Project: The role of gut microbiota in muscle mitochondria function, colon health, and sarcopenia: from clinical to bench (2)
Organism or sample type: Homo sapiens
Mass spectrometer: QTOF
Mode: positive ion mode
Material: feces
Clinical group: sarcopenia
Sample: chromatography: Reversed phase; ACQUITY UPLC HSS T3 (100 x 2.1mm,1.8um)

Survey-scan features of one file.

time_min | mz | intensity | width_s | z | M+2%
5.50 | 815.8 | 1.2e3 | 3 | - | -
5.50 | 1080.7 | 1.2e3 | 3 | 1 | -
5.50 | 656.8 | 1.0e3 | 3 | 1 | -
5.50 | 817.3 | 1.0e3 | 3 | 1 | -
5.50 | 1084.6 | 9.9e2 | 3 | 1 | -
5.50 | 658.0 | 9.0e2 | 2 | 1 | -
5.50 | 655.8 | 8.4e2 | 2 | - | -
5.50 | 820.5 | 8.0e2 | 2 | 1 | -
5.50 | 657.8 | 7.9e2 | 3 | 1 | -
5.50 | 820.8 | 7.7e2 | 3 | 1 | -
5.50 | 657.2 | 7.0e2 | 3 | - | -
5.50 | 822.2 | 6.9e2 | 3 | - | -
5.50 | 822.0 | 6.9e2 | 3 | - | -
5.50 | 1088.0 | 6.9e2 | 2 | - | -
5.50 | 666.5 | 6.5e2 | 3 | - | -
5.50 | 656.0 | 6.3e2 | 2 | - | -
5.50 | 1071.3 | 6.2e2 | 2 | - | -
5.50 | 666.3 | 5.5e2 | 2 | - | -
5.50 | 1089.6 | 5.4e2 | 2 | - | -
5.50 | 821.0 | 5.2e2 | 2 | - | -
5.50 | 820.2 | 5.1e2 | 2 | - | -
5.50 | 656.2 | 4.3e2 | 2 | - | -
5.50 | 1071.6 | 4.1e2 | 2 | - | -
5.50 | 1087.6 | 4.0e2 | 2 | - | -
5.50 | 660.0 | 3.5e2 | 2 | - | -
5.50 | 656.4 | 2.8e2 | 2 | - | -
5.51 | 1095.7 | 1.7e3 | 3 | 1 | -
5.51 | 826.5 | 1.6e3 | 3 | - | -
5.51 | 665.6 | 1.4e3 | 3 | 1 | -
5.51 | 826.8 | 1.3e3 | 3 | - | -
5.51 | 421.2 | 1.3e3 | 4 | 1 | -
5.51 | 665.8 | 1.2e3 | 3 | 1 | -
5.51 | 821.7 | 7.5e2 | 3 | - | -
5.51 | 833.0 | 7.3e2 | 2 | - | -
5.51 | 811.0 | 7.2e2 | 3 | - | -
5.51 | 665.4 | 7.2e2 | 3 | - | -
5.51 | 1086.0 | 7.0e2 | 3 | - | -
5.51 | 831.7 | 6.9e2 | 3 | 1 | -
5.51 | 666.0 | 6.8e2 | 2 | 1 | -
5.51 | 656.6 | 6.5e2 | 3 | - | -
